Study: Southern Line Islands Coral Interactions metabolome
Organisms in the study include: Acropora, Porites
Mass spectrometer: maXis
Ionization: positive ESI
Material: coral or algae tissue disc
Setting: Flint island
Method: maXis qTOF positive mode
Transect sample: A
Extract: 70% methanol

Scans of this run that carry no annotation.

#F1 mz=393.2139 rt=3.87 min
116.0575  0.759
120.0759  0.722
128.9611  0.685
129.1013  0.777
150.0238  0.740
151.0324  0.667
171.0743  0.667
173.0245  0.704
180.1072  0.833
181.0192  0.889
209.0805  0.667
227.1165  0.759
271.1355  1.000
281.1472  0.611
315.6858  0.592
354.8783  0.611
366.8909  0.796
374.8023  0.796

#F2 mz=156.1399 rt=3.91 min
88.9537  0.389
97.9564  0.333
98.9498  0.435
106.9630  0.871
115.0496  0.435
116.9317  0.417
121.9434  0.398
125.9721  0.426
128.0628  0.324
129.0694  0.426
131.0807  0.370
133.9736  0.481
134.9349  0.333
138.9715  0.333
142.0150  0.352
142.0604  0.444
142.9892  0.454
143.0707  1.000

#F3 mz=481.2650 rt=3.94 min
98.0607  0.678
136.0769  0.696
140.9588  0.696
193.1181  0.643
196.9876  0.839
284.9102  0.696
286.8520  0.857
292.9011  0.768
293.9478  0.857
308.0746  1.000
314.3176  0.928
341.2273  0.625
354.8584  0.696
370.9000  0.678
397.4447  0.660
436.4727  0.732
478.3072  0.714
479.2392  0.750

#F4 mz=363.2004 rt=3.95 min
120.0885  0.403
175.1196  0.284
212.0953  0.291
241.9746  0.321
252.9297  0.299
253.0975  0.276
254.7785  0.306
262.9865  0.291
264.9009  0.336
267.1670  0.321
289.9008  0.299
290.8947  0.328
300.3537  0.306
305.1712  0.306
319.8820  0.373
323.9106  0.306
338.9148  0.276
363.1981  1.000

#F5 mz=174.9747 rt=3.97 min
52.9150  0.261
119.9272  0.315
120.9517  0.467
121.0546  0.174
125.0443  0.228
134.9393  0.391
138.8658  0.283
138.9472  0.880
141.0604  0.261
142.9866  0.478
155.8993  0.304
156.9700  1.000
157.0571  0.163
157.8963  0.457
158.9652  0.467
163.9561  0.402
174.9781  0.478

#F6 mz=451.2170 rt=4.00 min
178.8909  0.483
231.1083  0.483
267.0082  0.450
277.0900  0.561
283.1161  0.428
287.1258  0.428
304.3796  0.472
304.8417  0.461
307.9006  0.461
315.8269  0.517
323.2203  0.417
339.8506  0.505
344.8556  0.505
348.1903  0.439
363.1789  0.461
363.4141  0.428
449.2171  0.428
451.2107  1.000

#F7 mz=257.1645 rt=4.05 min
136.9165  0.357
153.9718  0.518
154.9415  0.438
156.0783  0.402
161.9818  0.384
165.9245  0.420
168.9249  0.366
170.9592  0.428
177.9335  0.562
184.1088  0.375
185.1203  0.438
198.1273  1.000
199.1362  0.447
200.9436  0.393
212.1420  0.696
231.9286  0.366
234.9320  0.393
234.9586  0.357

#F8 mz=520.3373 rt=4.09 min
117.0912  0.871
133.0877  1.000
178.1252  0.833
220.9259  0.759
262.1166  1.000
281.8953  0.815
283.2002  0.889
312.9685  0.685
361.6521  1.000
384.8843  0.704
391.8745  0.722
402.9649  0.778
439.8322  0.685
453.9531  0.871
464.3212  0.815
464.9047  0.796
480.4834  0.796
483.8838  0.815

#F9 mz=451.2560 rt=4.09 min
110.0684  0.661
119.0507  1.000
139.0750  0.661
186.0889  0.677
208.0657  0.677
229.0434  0.723
297.9104  0.615
314.8305  0.630
331.9099  0.707
334.8643  0.661
342.8149  0.907
363.8319  0.646
372.9279  0.846
374.8369  0.600
381.8990  0.738
396.8603  0.600
416.8758  0.677
444.8683  0.831

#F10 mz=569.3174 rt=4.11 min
114.0887  0.120
245.1124  0.132
252.1868  0.120
258.9869  0.117
337.1150  0.114
375.9973  0.126
383.8537  0.162
387.8731  0.120
404.8085  0.147
408.0958  0.132
463.8105  0.117
467.7540  0.141
470.1937  0.147
494.7851  0.120
498.4890  0.147
509.2926  0.117
544.2682  0.120
569.3109  1.000

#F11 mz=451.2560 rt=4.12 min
107.0076  0.282
210.1176  0.342
225.1617  0.256
264.8399  0.265
267.1057  0.256
277.1098  0.265
282.9052  0.436
298.0441  0.282
298.1025  0.402
319.2354  0.273
322.3262  0.376
340.7979  0.350
351.3656  0.393
359.2521  0.299
390.2641  0.273
399.8499  0.325
449.2194  0.265
451.2493  1.000

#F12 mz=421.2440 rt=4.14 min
101.0758  0.330
181.0780  0.214
212.9112  0.225
222.9154  0.266
234.9489  0.237
253.1012  0.330
267.1579  0.266
290.3593  0.220
297.0554  0.249
313.1866  0.237
327.3883  0.214
337.8867  0.272
347.9119  0.214
350.1319  0.324
358.3435  0.249
419.2739  0.318
419.3174  0.197
421.2424  1.000

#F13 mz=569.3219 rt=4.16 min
110.0683  0.644
134.1015  0.589
326.2115  0.575
391.8976  0.671
392.8432  0.699
406.2916  0.671
406.4481  0.808
415.4785  0.603
416.3309  0.589
416.4609  0.562
441.3065  0.712
449.3122  0.630
451.3566  0.644
464.8913  0.712
467.8185  0.699
474.8362  0.589
567.3072  1.000
567.3404  0.781

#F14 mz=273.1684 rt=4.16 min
96.9935  0.271
121.1008  0.288
140.9165  0.335
145.0866  0.323
152.9536  0.276
168.0829  0.276
170.9583  0.247
172.1091  0.282
172.8646  0.265
184.1097  0.471
185.1181  1.000
186.1195  0.735
196.1090  0.282
214.9344  0.312
225.9090  0.329
226.1244  0.276
238.1571  0.288
266.8553  0.288

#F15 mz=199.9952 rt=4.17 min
101.9517  0.269
120.9452  0.225
120.9587  0.238
126.9705  0.288
137.0285  0.238
138.9563  1.000
140.9558  0.438
148.9431  0.225
155.9120  0.269
156.9576  0.525
157.9611  0.612
158.9645  0.269
168.0880  0.238
168.9536  0.238
170.0784  0.238
174.9735  0.319
175.9718  0.550
184.1064  0.250

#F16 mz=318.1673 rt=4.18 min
93.0702  0.385
140.0836  0.395
158.9036  0.404
205.1266  0.624
205.1499  0.376
207.0960  0.431
209.1175  0.376
214.1471  0.376
248.8974  0.404
248.9351  0.459
249.0419  0.404
258.1002  0.395
258.8970  0.404
262.8836  0.413
276.9042  0.495
301.0686  0.422
316.1840  1.000
318.1656  0.385

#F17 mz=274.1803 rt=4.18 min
106.9787  0.349
134.9440  0.294
165.0004  0.365
167.0032  0.325
174.0888  0.301
182.0272  0.317
184.1108  0.928
185.1179  1.000
198.9333  0.317
200.1010  0.436
203.8946  0.357
217.9064  0.389
219.9207  0.460
228.9827  0.365
232.0773  0.325
244.9363  0.357
252.9603  0.547
256.1668  0.325

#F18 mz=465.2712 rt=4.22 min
135.0458  0.215
173.1342  0.226
175.1225  0.226
199.1421  0.232
211.0591  0.254
241.1397  0.203
279.1478  0.249
282.9585  0.322
288.8820  0.367
332.8524  0.220
337.2354  0.203
338.8273  0.277
350.8582  0.271
367.8936  0.305
376.1708  0.339
396.8740  0.243
417.1393  0.209
465.2682  1.000

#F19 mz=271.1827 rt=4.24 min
100.9376  0.339
115.0067  0.305
135.9423  0.432
164.9440  0.322
170.0937  0.356
183.1002  0.339
185.1288  0.475
186.1240  0.365
190.9556  0.305
194.0237  0.331
196.1115  0.347
197.1162  0.339
198.1250  1.000
213.1461  0.313
215.0712  0.356
219.0506  0.339
226.1577  0.441
253.1641  0.347

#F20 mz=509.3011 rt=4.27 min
120.0775  1.000
185.1633  0.745
216.0996  0.800
263.1411  0.727
321.9464  0.945
323.2191  0.800
324.2254  0.654
325.1400  0.945
325.1796  0.727
369.4021  0.764
390.8685  0.654
391.8411  0.872
396.8570  0.727
400.8521  0.872
420.8661  0.891
437.5039  0.782
440.8367  0.764
495.3679  0.709

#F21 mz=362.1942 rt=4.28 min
156.1357  0.639
160.0670  0.705
173.1049  0.852
189.9746  0.606
205.1283  1.000
224.0393  0.623
227.1604  0.852
248.9470  0.738
294.0976  0.639
294.8387  0.754
300.8889  0.705
303.1539  0.656
320.9079  0.803
321.2824  0.771
330.0974  0.836
332.1583  0.623
334.0255  0.623
359.1980  0.623

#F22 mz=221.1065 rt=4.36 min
96.9973  0.888
133.0110  0.469
134.9417  0.449
140.0388  0.775
140.9566  0.439
144.9666  0.510
152.9314  0.521
152.9978  0.449
153.0573  0.898
157.0524  1.000
158.9688  0.459
164.0888  0.541
165.8939  0.449
167.0418  0.490
184.0360  0.459
193.0602  0.459
194.0783  0.704
212.0925  0.898

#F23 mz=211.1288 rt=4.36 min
96.9934  0.607
98.9848  0.532
121.0985  0.519
133.9792  0.506
141.9674  0.595
142.9843  0.506
145.9605  0.607
153.0582  1.000
157.0572  0.544
163.9588  0.607
172.9666  0.519
174.9855  0.468
175.0619  0.633
176.9764  0.468
185.1312  0.633
186.9688  0.583
193.1211  0.607
194.0859  0.937

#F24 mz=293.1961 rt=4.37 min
114.0964  0.470
125.9854  0.297
150.9392  0.330
175.1145  0.292
183.1433  0.276
184.1116  0.260
193.1175  0.351
194.0790  0.378
200.1263  0.286
211.1343  0.481
212.0935  0.719
215.7872  0.276
220.1303  0.481
230.1029  1.000
231.1045  0.454
239.1020  0.546
248.1152  0.492
257.1120  0.438

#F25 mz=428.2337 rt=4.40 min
101.0597  0.092
102.0667  0.104
144.0742  0.083
147.1098  0.090
164.9211  0.078
188.1005  0.088
198.1181  0.120
238.0709  0.085
252.1076  0.092
275.8784  0.101
284.1215  0.081
299.8954  0.094
362.2119  0.104
367.9661  0.099
368.9136  0.094
387.8806  0.087
423.7838  0.092
428.2276  1.000

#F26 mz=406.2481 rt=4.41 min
179.1182  0.929
224.1382  0.679
224.9883  0.714
229.1514  0.893
270.8498  0.714
272.9767  0.804
279.8832  0.839
280.0031  0.679
305.0221  0.697
311.8948  0.911
318.0875  0.661
324.9363  0.875
325.1624  0.732
328.8735  0.679
339.3991  0.786
340.3495  1.000
360.2023  0.714
388.3747  0.661

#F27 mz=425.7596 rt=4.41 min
88.0362  0.597
124.0803  0.653
133.0814  1.000
170.0419  0.653
179.1304  0.583
187.0700  0.667
197.0717  0.653
235.1409  0.681
298.0473  0.569
312.8693  0.667
320.8553  0.569
335.9098  0.778
351.3840  0.667
361.2011  0.569
368.0157  0.764
370.9005  0.611
378.1809  0.569
423.2308  0.708

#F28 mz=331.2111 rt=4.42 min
97.0995  0.136
105.0300  0.163
127.0491  0.159
141.0915  0.156
153.9573  0.173
155.0286  0.193
171.1288  0.156
189.9343  0.166
204.9052  0.166
215.9279  0.193
243.8957  0.217
262.1623  0.156
269.9174  0.153
273.9086  0.142
280.0335  0.197
284.1958  0.156
290.1152  0.186
331.2090  1.000

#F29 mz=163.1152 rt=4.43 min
97.9545  0.127
106.0657  0.484
107.0721  1.000
120.0802  0.299
120.1129  0.261
131.0580  0.210
134.0417  0.293
134.9396  0.388
135.0437  0.204
136.0866  0.159
146.9700  0.242

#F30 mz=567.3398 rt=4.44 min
107.9632  0.300
145.0579  0.247
164.9214  0.273
191.0992  0.307
193.0550  0.207
297.0623  0.307
302.0956  0.233
328.1164  0.233
386.1114  0.333
412.0535  0.287
431.9323  0.233
432.8594  0.233
435.8005  0.207
440.9264  0.240
450.7863  0.227
465.7461  0.247
467.7845  0.240
567.3315  1.000
